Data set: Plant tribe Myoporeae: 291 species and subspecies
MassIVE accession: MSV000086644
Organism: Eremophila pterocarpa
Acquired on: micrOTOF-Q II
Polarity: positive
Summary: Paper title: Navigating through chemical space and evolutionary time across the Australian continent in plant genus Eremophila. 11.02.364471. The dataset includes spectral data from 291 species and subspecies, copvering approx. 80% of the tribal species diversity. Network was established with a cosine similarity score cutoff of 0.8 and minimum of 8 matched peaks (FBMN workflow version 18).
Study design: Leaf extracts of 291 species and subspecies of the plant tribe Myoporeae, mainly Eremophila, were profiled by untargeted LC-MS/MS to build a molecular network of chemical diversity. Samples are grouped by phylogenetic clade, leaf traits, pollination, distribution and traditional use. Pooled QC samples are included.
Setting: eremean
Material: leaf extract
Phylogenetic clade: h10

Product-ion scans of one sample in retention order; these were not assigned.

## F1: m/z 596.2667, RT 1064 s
**s (> 50 %)** 151.0757; 167.0687; 265.1404
**m (15–50 %)** 249.1462; 209.0771; 266.1408
**w (≤ 15 %)** 152.0813; 232.1409; 231.1283; 168.0772; 281.1412; 250.1504; 247.1367; 165.1007

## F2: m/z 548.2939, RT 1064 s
**s (> 50 %)** 151.0757
**m (15–50 %)** 183.0503; 265.1223; 249.1453
**w (≤ 15 %)** 413.1761; 152.0801; 213.1297; 231.1409; 193.0817; 184.0491; 414.1847; 165.0354; 431.1877; 257.1145

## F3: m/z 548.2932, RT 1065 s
**s (> 50 %)** 151.0752
**m (15–50 %)** 183.0480; 265.1238; 249.1474
**w (≤ 15 %)** 413.1768; 231.1393; 152.0835; 183.0844; 213.1264; 133.0638; 83.0511; 431.1897; 147.0850; 414.1861

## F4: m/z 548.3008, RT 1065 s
**s (> 50 %)** 151.0745
**m (15–50 %)** 183.0480; 249.1477
**w (≤ 15 %)** 265.1190; 413.1736; 193.0846; 231.1400; 213.1329; 333.1128; 83.0484; 266.1573; 173.1002; 315.0940; 431.1860

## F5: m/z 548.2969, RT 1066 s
**s (> 50 %)** 151.0759
**m (15–50 %)** 265.1236; 183.0484; 152.0803
**w (≤ 15 %)** 231.1375; 413.1762; 249.1480; 213.1311; 83.0490; 184.0539; 250.1503; 233.1030; 275.1183; 133.0725

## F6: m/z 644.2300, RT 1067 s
**s (> 50 %)** 151.0745
**m (15–50 %)** 183.0658
**w (≤ 15 %)** 152.0792; 281.1360; 295.1058; 184.0647; 231.1231; 83.0415; 591.2397; 123.0489

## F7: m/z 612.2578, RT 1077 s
**s (> 50 %)** 151.0770
**m (15–50 %)** 249.1464; 152.0811
**w (≤ 15 %)** 83.0482; 193.0896; 133.0596; 281.1454; 183.0561; 213.1349; 181.1254; 107.0816; 164.0770; 299.1461; 181.1647

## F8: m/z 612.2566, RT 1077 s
**s (> 50 %)** 151.0753
**w (≤ 15 %)** 249.1503; 83.0478; 152.0738; 231.1366; 281.1451; 250.1429; 152.1034; 175.0644; 183.0617; 193.0929; 181.1204; 387.1296; 181.0949

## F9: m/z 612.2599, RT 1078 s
**s (> 50 %)** 151.0750
**m (15–50 %)** 83.0484
**w (≤ 15 %)** 152.0809; 249.1465; 231.1387; 193.0887; 183.0606; 201.0720; 181.1201; 250.1553; 281.1584; 281.1282; 173.0919; 163.0722

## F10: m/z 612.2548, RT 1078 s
**s (> 50 %)** 151.0751
**m (15–50 %)** 83.0478
**w (≤ 15 %)** 249.1498; 152.0797; 231.1392; 183.0634; 281.1403; 181.1183; 213.1278; 193.0856; 173.0932; 133.0689; 282.1745; 282.2736

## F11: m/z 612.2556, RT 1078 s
**s (> 50 %)** 151.0746
**m (15–50 %)** 249.1477
**w (≤ 15 %)** 83.0496; 152.0798; 231.1380; 201.0741; 193.0869; 213.1355; 281.1376; 173.0940; 283.1382; 183.0818; 250.1568; 133.0667

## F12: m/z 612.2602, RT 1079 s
**s (> 50 %)** 151.0741
**w (≤ 15 %)** 249.1501; 83.0486; 152.0779; 231.1446; 281.1429; 193.0853; 213.1238; 232.1388; 133.0661; 199.0929; 183.0635; 147.0319; 250.1518

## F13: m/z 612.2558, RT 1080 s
**s (> 50 %)** 151.0742
**m (15–50 %)** 249.1477
**w (≤ 15 %)** 152.0794; 83.0495; 231.1398; 213.1286; 183.0618; 181.1187; 135.0783; 175.0746; 193.0808; 133.0642; 263.1400; 181.0813

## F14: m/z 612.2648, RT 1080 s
**s (> 50 %)** 151.0742
**w (≤ 15 %)** 249.1484; 83.0495; 152.0799; 231.1409; 281.1353; 213.1308; 183.0653; 250.1477; 181.1340; 375.1527; 229.0691; 251.1487; 152.1511

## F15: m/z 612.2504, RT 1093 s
**s (> 50 %)** 151.0755
**m (15–50 %)** 231.1315; 193.0861; 83.0477
**w (≤ 15 %)** 152.0801; 249.1542; 183.0612; 181.1237; 175.0751; 84.0571; 173.1039; 281.1356; 287.2131; 101.0595

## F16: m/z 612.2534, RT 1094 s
**s (> 50 %)** 151.0756
**m (15–50 %)** 249.1476; 152.0792
**w (≤ 15 %)** 83.0482; 181.1236; 231.1352; 281.1429; 193.0861; 232.1716; 250.1451; 135.0789; 213.1394; 130.0889; 233.0737

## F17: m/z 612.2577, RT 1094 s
**s (> 50 %)** 151.0771
**m (15–50 %)** 281.1337; 83.0483
**w (≤ 15 %)** 249.1474; 152.0779; 213.1261; 231.1383; 193.0859; 175.0738; 182.1272; 151.1340; 377.2271; 183.0687; 135.0810

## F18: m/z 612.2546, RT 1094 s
**s (> 50 %)** 151.0760
**m (15–50 %)** 249.1433
**w (≤ 15 %)** 83.0484; 152.0780; 193.0865; 147.0766; 181.1214; 213.1335; 231.1341; 249.1864; 297.0931; 202.0926; 173.0977; 201.0739

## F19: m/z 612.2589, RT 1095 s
**s (> 50 %)** 151.0746
**w (≤ 15 %)** 83.0494; 249.1550; 152.0799; 193.0847; 213.1302; 181.1219; 281.1364; 231.1827; 231.1325; 175.0996; 183.0607; 250.1439; 235.1811

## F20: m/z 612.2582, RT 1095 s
**s (> 50 %)** 151.0762
**m (15–50 %)** 152.0764; 249.1483
**w (≤ 15 %)** 231.1338; 213.1297; 83.0479; 193.0799; 281.1349; 181.1170; 183.0656; 165.0867; 173.0928; 201.0698; 163.0958

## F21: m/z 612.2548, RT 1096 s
**s (> 50 %)** 151.0757
**m (15–50 %)** 249.1440
**w (≤ 15 %)** 183.0677; 213.1261; 193.0823; 152.0813; 181.1298; 83.0534; 231.1398; 95.0852; 333.1324; 243.0459; 181.0922; 263.0978

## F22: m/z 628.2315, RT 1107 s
**s (> 50 %)** 151.0744
**w (≤ 15 %)** 249.1495; 593.2017; 152.0767; 247.1227; 231.1527; 594.1912; 83.0613; 193.0887; 213.1301

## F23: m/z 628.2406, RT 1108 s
**s (> 50 %)** 151.0751
**m (15–50 %)** 249.1492
**w (≤ 15 %)** 231.1342; 593.1683; 152.0844; 147.0788; 295.0866; 429.1171; 83.1039; 594.2510; 83.0517; 107.0820; 250.1523; 443.1222

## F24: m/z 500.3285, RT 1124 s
**s (> 50 %)** 151.0753
**m (15–50 %)** 219.1359; 365.2086
**w (≤ 15 %)** 139.1110; 217.1211; 243.0990; 177.0912; 152.0774; 213.1281; 285.1410; 283.1396; 301.1381; 229.0843; 302.1878

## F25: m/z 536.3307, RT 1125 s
**s (> 50 %)** 151.0760
**m (15–50 %)** 219.1692
**w (≤ 15 %)** 152.0776; 275.1802; 249.1490; 161.1300; 201.1628; 205.0955; 193.0862; 293.1992; 175.0668; 213.1412; 91.0505; 83.0466

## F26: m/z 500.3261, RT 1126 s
**s (> 50 %)** 151.0744
**m (15–50 %)** 219.1370
**w (≤ 15 %)** 152.0788; 231.1389; 217.1207; 139.1150; 301.1444; 220.1425; 177.0970; 283.1425; 365.2039; 135.0835; 193.1249; 233.1938

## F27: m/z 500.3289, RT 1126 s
**s (> 50 %)** 151.0757; 219.1371
**w (≤ 15 %)** 217.1204; 299.1985; 383.2235; 152.0807; 283.1357; 139.1138; 220.1461; 365.2202; 215.1412; 327.1842; 233.1457; 243.0984

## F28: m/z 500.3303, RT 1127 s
**s (> 50 %)** 151.0755; 219.1384
**m (15–50 %)** 152.0787; 217.1217; 220.1345
**w (≤ 15 %)** 299.1956; 283.1385; 177.0901; 135.0797; 139.1074; 171.0455; 301.1469; 243.0992; 215.1526

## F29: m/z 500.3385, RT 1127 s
**s (> 50 %)** 151.0754; 219.1394
**w (≤ 15 %)** 217.1221; 177.0891; 383.2208; 283.1337; 220.1376; 135.0829; 365.2149; 299.2040; 121.1096; 171.0451; 177.1172; 243.1035

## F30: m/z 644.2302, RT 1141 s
**s (> 50 %)** 151.0752
**w (≤ 15 %)** 152.0780; 231.1404; 183.0659; 181.1153; 249.1488; 125.0538; 215.1425; 295.0948; 163.0219; 511.0922; 329.0669

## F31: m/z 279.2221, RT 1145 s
**s (> 50 %)** 95.0855; 81.0711; 67.0545
**m (15–50 %)** 109.1012; 123.1175
**w (≤ 15 %)** 121.0998; 82.0712; 93.0725; 107.0849; 69.0688; 137.1317; 149.0299; 159.1437; 97.0707

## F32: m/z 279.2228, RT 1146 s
**s (> 50 %)** 81.0700; 95.0857; 67.0556; 109.1025
**m (15–50 %)** 123.1164
**w (≤ 15 %)** 96.0941; 121.0987; 79.0549; 68.0578; 83.0860; 107.0856; 137.1318; 219.1970; 137.1647

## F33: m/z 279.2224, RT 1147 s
**s (> 50 %)** 95.0852; 81.0692; 67.0536
**m (15–50 %)** 109.1022; 123.1142; 79.0546
**w (≤ 15 %)** 96.0904; 137.1323; 135.1183; 93.0688; 121.1029; 107.0857; 83.0841; 91.0550

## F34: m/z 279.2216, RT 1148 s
**s (> 50 %)** 81.0698; 95.0853; 67.0548; 109.1016
**m (15–50 %)** 123.1161
**w (≤ 15 %)** 79.0549; 93.0692; 69.0684; 107.0840; 94.0775; 96.0891; 147.1169; 137.1401; 121.1006

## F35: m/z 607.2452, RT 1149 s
**s (> 50 %)** 151.0727; 547.2386

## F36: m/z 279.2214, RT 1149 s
**s (> 50 %)** 81.0694; 95.0860; 67.0524
**m (15–50 %)** 109.1008; 123.1179
**w (≤ 15 %)** 135.1186; 79.0546; 83.0835; 107.0878; 149.1284; 96.0890; 93.0716; 135.0778; 69.0699

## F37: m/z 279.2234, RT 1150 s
**s (> 50 %)** 95.0853; 81.0694; 67.0543; 109.1002
**m (15–50 %)** 123.1156
**w (≤ 15 %)** 93.0698; 69.0721; 83.0853; 147.1132; 79.0585; 105.0608; 137.1293; 107.0822; 71.0488

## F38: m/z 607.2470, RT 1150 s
**s (> 50 %)** 607.2547
**w (≤ 15 %)** 548.2752; 571.6227; 547.2452

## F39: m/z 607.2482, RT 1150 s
**s (> 50 %)** 263.1136
**m (15–50 %)** 313.1875

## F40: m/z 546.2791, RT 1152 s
**s (> 50 %)** 151.0764
**m (15–50 %)** 183.0435; 83.0486
**w (≤ 15 %)** 263.1101; 181.1273; 152.0802; 153.0736; 175.0761; 413.1685; 181.0969; 182.1136; 231.1320; 167.0895; 264.1263

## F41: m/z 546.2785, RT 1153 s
**s (> 50 %)** 151.0745
**m (15–50 %)** 83.0471; 181.1211
**w (≤ 15 %)** 263.1088; 249.1467; 183.0474; 152.0805; 175.0895; 281.1199; 207.0390; 313.1923; 250.1485; 231.1383; 81.0709

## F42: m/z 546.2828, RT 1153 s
**s (> 50 %)** 151.0746
**m (15–50 %)** 83.0471; 183.0472
**w (≤ 15 %)** 152.0798; 181.1202; 263.1178; 249.1527; 231.1358; 165.0338; 395.1590; 109.0643; 133.0658; 250.1446; 281.1178

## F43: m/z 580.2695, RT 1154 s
**s (> 50 %)** 151.0761
**m (15–50 %)** 249.1444
**w (≤ 15 %)** 152.0769; 263.1102; 147.0795; 231.1386; 248.1421; 353.1518; 83.0526; 193.0861; 279.1079; 250.1538; 99.0852; 121.0639

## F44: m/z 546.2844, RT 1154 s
**s (> 50 %)** 151.0749
**m (15–50 %)** 83.0492
**w (≤ 15 %)** 249.1501; 183.0483; 263.1081; 231.1363; 181.1217; 152.0808; 181.0655; 133.0641; 173.1021; 167.0606; 263.1587; 175.0733

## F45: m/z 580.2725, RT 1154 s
**s (> 50 %)** 151.0771
**m (15–50 %)** 249.1484; 152.0785
**w (≤ 15 %)** 232.1386; 193.0894; 250.1505; 95.0133; 231.1391; 83.0511; 205.1893; 133.0637; 153.0732; 121.1109; 578.1693

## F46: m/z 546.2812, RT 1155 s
**s (> 50 %)** 151.0752
**m (15–50 %)** 83.0499
**w (≤ 15 %)** 152.0758; 181.1238; 183.0439; 263.1398; 249.1512; 263.1092; 147.0793; 193.0909; 413.1740; 332.2284; 239.1290; 250.1544

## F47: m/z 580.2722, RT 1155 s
**s (> 50 %)** 151.0756
**m (15–50 %)** 249.1491
**w (≤ 15 %)** 152.0771; 250.1514; 231.1394; 193.0891; 83.0516; 133.0629; 245.1142; 279.2340; 147.0817; 263.1180; 300.0990

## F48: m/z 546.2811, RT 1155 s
**s (> 50 %)** 151.0759
**m (15–50 %)** 263.1055; 83.0481
**w (≤ 15 %)** 183.0424; 152.0775; 181.1168; 231.1409; 249.1493; 147.0828; 135.1206; 133.0855; 264.1064; 84.0565; 213.1369

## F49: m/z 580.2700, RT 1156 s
**s (> 50 %)** 151.0761
**m (15–50 %)** 249.1506
**w (≤ 15 %)** 250.1492; 231.1356; 83.0503; 152.0804; 193.0859; 147.0745; 213.1223; 247.1345; 429.2645; 250.2087; 297.0902; 578.2253

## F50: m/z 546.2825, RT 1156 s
**s (> 50 %)** 151.0746
**m (15–50 %)** 83.0471; 183.0459
**w (≤ 15 %)** 263.1102; 152.0796; 231.1370; 181.1250; 155.0747; 133.0651; 377.1626; 279.1397; 173.0923; 249.1454; 281.1220

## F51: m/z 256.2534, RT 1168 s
**s (> 50 %)** 88.0759; 102.0916
**m (15–50 %)** 83.0834; 74.0627; 144.1376; 72.0485; 116.1056; 125.0963; 71.0856
**w (≤ 15 %)** 69.0693; 83.0442; 121.0982; 95.0876

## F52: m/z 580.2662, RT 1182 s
**s (> 50 %)** 151.0741
**m (15–50 %)** 249.1520
**w (≤ 15 %)** 152.0773; 250.1440; 231.1381; 232.1403; 363.2279; 83.0575

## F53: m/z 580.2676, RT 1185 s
**s (> 50 %)** 151.0750
**m (15–50 %)** 249.1468
**w (≤ 15 %)** 152.0782; 231.1365; 250.1524; 83.0511

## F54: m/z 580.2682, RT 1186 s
**s (> 50 %)** 151.0757
**m (15–50 %)** 249.1473
**w (≤ 15 %)** 152.0794; 231.1378; 250.1513; 83.0479

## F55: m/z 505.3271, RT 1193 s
**s (> 50 %)** 151.0749
**m (15–50 %)** 205.1942; 83.0493
**w (≤ 15 %)** 152.0769; 133.0660; 231.1379; 175.0764; 149.1318; 183.0597; 165.0931; 206.2085; 109.1006; 121.1036; 297.2130

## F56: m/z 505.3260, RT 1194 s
**s (> 50 %)** 151.0747
**m (15–50 %)** 205.1941; 83.0490
**w (≤ 15 %)** 149.1373; 152.0823; 231.1291; 206.1940; 175.0789; 133.0627; 183.0678; 297.2207; 147.0781; 135.1266; 105.0712

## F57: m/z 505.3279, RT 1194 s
**s (> 50 %)** 151.0752
**m (15–50 %)** 205.1954
**w (≤ 15 %)** 83.0487; 175.0828; 152.0760; 133.0644; 147.0800; 149.1308; 297.2315; 231.1434; 135.1206; 193.0921; 206.1996; 135.0807

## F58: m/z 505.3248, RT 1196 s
**s (> 50 %)** 151.0756
**m (15–50 %)** 205.1945; 133.0614
**w (≤ 15 %)** 83.0485; 149.1313; 152.0769; 297.2250; 175.0769; 147.0836; 206.1978; 95.0861; 135.0740; 121.1006; 193.0846

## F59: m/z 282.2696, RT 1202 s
**s (> 50 %)** 83.0842; 69.0697; 97.1006
**m (15–50 %)** 71.0864; 97.0653; 95.0846; 100.0735; 114.0903; 81.0680; 111.1138; 135.1181; 86.0563; 107.0867; 109.0997

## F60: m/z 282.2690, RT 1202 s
**s (> 50 %)** 83.0852
**m (15–50 %)** 97.1001; 69.0698; 114.0910; 81.0689; 100.0759; 95.0862; 86.0592; 111.0780; 97.0634; 121.1001; 71.0865; 109.1006; 107.0846

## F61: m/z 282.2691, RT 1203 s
**s (> 50 %)** 69.0695; 83.0848; 97.1012; 95.0848
**m (15–50 %)** 81.0691; 121.1010; 111.0801; 100.0762; 71.0867; 107.0819; 114.0892; 97.0690; 93.0715; 85.1024

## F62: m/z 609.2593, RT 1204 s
**s (> 50 %)** 151.0739; 591.2529; 410.2580

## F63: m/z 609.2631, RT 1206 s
**s (> 50 %)** 609.2680
**w (≤ 15 %)** 591.2694; 592.2642; 578.2596; 151.0723; 152.0812; 531.2510

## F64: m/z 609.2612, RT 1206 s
**s (> 50 %)** 609.2700
**w (≤ 15 %)** 591.2612; 559.2144; 592.2722; 521.2383; 591.3566; 591.4028; 133.0715; 591.1891; 577.2593; 85.0862; 151.0741; 217.1903

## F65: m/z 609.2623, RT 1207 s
**s (> 50 %)** 609.2668
**w (≤ 15 %)** 591.2539; 592.2631; 549.3029; 550.2445; 559.2755; 129.1029; 271.1191; 163.0512; 519.2322

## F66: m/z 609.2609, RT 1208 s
**s (> 50 %)** 609.2696
**w (≤ 15 %)** 591.2542; 591.3578; 374.1371; 531.2310; 592.2546; 188.1434

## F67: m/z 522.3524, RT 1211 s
**s (> 50 %)** 151.0756
**m (15–50 %)** 205.1945; 152.0762
**w (≤ 15 %)** 206.1907; 249.1496; 265.1193; 123.1237; 135.1147; 149.1298; 250.1794; 204.1754; 231.1330

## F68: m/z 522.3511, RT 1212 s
**s (> 50 %)** 151.0746
**m (15–50 %)** 205.1924
**w (≤ 15 %)** 152.0769; 249.1485; 223.2153; 95.0953; 109.0963; 123.1184; 83.0474; 283.1363; 152.1254

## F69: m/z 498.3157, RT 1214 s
**s (> 50 %)** 151.0729; 83.0473
**m (15–50 %)** 135.0774; 199.0735
**w (≤ 15 %)** 215.1471; 231.1386; 109.0624; 181.1226; 152.0789; 383.2174; 219.1333; 315.1949; 133.0601; 243.0907

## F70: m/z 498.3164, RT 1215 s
**s (> 50 %)** 151.0747; 83.0492
**w (≤ 15 %)** 219.1353; 315.1929; 152.0728; 181.1290; 317.2156; 201.1248; 363.2834; 299.2006; 365.2114; 297.1786; 347.2084; 135.0793

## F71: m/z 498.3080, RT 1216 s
**s (> 50 %)** 151.0753; 83.0487
**w (≤ 15 %)** 152.0775; 201.1244; 365.2091; 181.1201; 135.0780; 219.1324; 123.0793; 297.1879; 317.2116; 310.2158; 315.1845; 231.1425

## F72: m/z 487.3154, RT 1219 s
**s (> 50 %)** 151.0744
**m (15–50 %)** 205.1962; 175.0747
**w (≤ 15 %)** 152.0824; 149.1313; 279.2119; 95.0839; 109.0975; 165.0914; 133.0687; 147.0851; 135.1129; 109.0624; 203.1799

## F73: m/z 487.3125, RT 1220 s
**s (> 50 %)** 151.0751
**m (15–50 %)** 205.1939
**w (≤ 15 %)** 175.0728; 147.0871; 152.0796; 95.0860; 279.2122; 133.0652; 149.1301; 109.1006; 135.0751; 135.1178; 135.1400; 313.2711

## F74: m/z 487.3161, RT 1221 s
**s (> 50 %)** 151.0742
**m (15–50 %)** 205.1929
**w (≤ 15 %)** 175.0768; 147.0814; 152.0764; 279.2138; 149.1353; 83.0507; 231.1412; 109.1024; 206.1911; 81.0708; 133.0674; 203.1869

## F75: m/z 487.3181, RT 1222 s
**s (> 50 %)** 151.0752
**m (15–50 %)** 205.1933; 147.0800; 152.0747; 95.0830
**w (≤ 15 %)** 133.0662; 83.0469; 206.1988; 279.2182; 173.0944; 213.1241; 109.1008; 181.1094; 149.1377

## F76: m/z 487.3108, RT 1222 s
**s (> 50 %)** 151.0756
**m (15–50 %)** 205.1913; 175.0763; 152.0757; 149.1294; 135.1156
**w (≤ 15 %)** 147.0780; 121.1001; 109.1036; 279.2153; 165.0885; 213.1360; 84.0633; 231.1270

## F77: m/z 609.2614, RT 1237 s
**s (> 50 %)** 609.2656
**w (≤ 15 %)** 591.2463; 592.2863; 591.4320; 151.0773; 531.3146

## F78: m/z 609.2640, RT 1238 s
**s (> 50 %)** 609.2702
**m (15–50 %)** 591.2469
**w (≤ 15 %)** 592.2708; 121.0956; 496.8453; 483.3221; 559.2330

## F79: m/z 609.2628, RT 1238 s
**s (> 50 %)** 609.2718
**w (≤ 15 %)** 591.2684; 592.2466; 592.3099; 591.3934

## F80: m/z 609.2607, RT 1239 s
**s (> 50 %)** 609.2648
**w (≤ 15 %)** 591.2559; 592.2592; 559.2305; 531.2534; 549.2308; 532.3127; 593.2811; 475.8631

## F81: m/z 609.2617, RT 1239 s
**s (> 50 %)** 609.2697
**w (≤ 15 %)** 591.2518; 592.2513; 591.3205; 549.2543; 593.2744; 559.2368; 607.4054; 516.2424; 531.2161; 594.3238; 272.1089; 591.5734; 487.2577

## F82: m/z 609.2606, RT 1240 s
**s (> 50 %)** 609.2668
**w (≤ 15 %)** 591.2581; 592.2615; 559.2252; 549.2733; 531.2412; 593.2502; 550.2435; 532.2286; 577.2569; 275.2332; 507.2372; 485.2229; 560.2307

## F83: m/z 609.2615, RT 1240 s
**s (> 50 %)** 609.2681
**w (≤ 15 %)** 591.2568; 592.2715; 560.2034; 531.2264; 550.2552; 577.2487; 593.2714; 532.2388; 549.2351; 549.2866; 487.2326; 533.2619; 375.1510

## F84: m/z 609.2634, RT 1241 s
**s (> 50 %)** 609.2708
**w (≤ 15 %)** 591.2582; 592.2654; 559.2470; 559.3337; 532.2367; 550.2617; 560.2397; 531.2753; 593.2736; 528.7565; 531.2265; 593.3718; 533.2598

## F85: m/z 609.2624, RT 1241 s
**s (> 50 %)** 609.2684
**m (15–50 %)** 591.2549
**w (≤ 15 %)** 592.2571; 531.2304; 591.3724; 592.4326; 549.3276; 421.2338; 559.2766; 532.2575; 550.2875; 581.3029; 549.2330; 560.9532

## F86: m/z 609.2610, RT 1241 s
**s (> 50 %)** 609.2692
**w (≤ 15 %)** 591.2618; 592.2891; 531.2457; 593.2435; 532.2516; 559.2256; 515.2437; 550.2571; 549.3578; 577.2308; 549.6551; 262.1438; 443.2598

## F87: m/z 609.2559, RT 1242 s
**s (> 50 %)** 591.2627
**m (15–50 %)** 592.2654; 559.2183
**w (≤ 15 %)** 531.2965; 503.2295; 531.2416; 532.2263; 593.2512; 514.2362; 549.2316; 545.5018

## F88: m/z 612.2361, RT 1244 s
**s (> 50 %)** 151.0746
**m (15–50 %)** 610.2727; 152.0805
**w (≤ 15 %)** 592.2591; 325.1331; 249.1562; 282.1295; 147.1029

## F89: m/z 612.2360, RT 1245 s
**s (> 50 %)** 151.0755
**w (≤ 15 %)** 610.2729; 152.0787; 249.1459; 133.0682; 231.1416; 592.2658; 165.0838; 250.1536; 595.2516; 295.0804; 123.0736

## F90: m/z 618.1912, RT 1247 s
**s (> 50 %)** 271.1225; 151.0744; 255.2032; 152.0764

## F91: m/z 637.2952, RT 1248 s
**s (> 50 %)** 637.3000; 581.2375
**m (15–50 %)** 582.2343
**w (≤ 15 %)** 525.1950; 151.0775; 525.2540
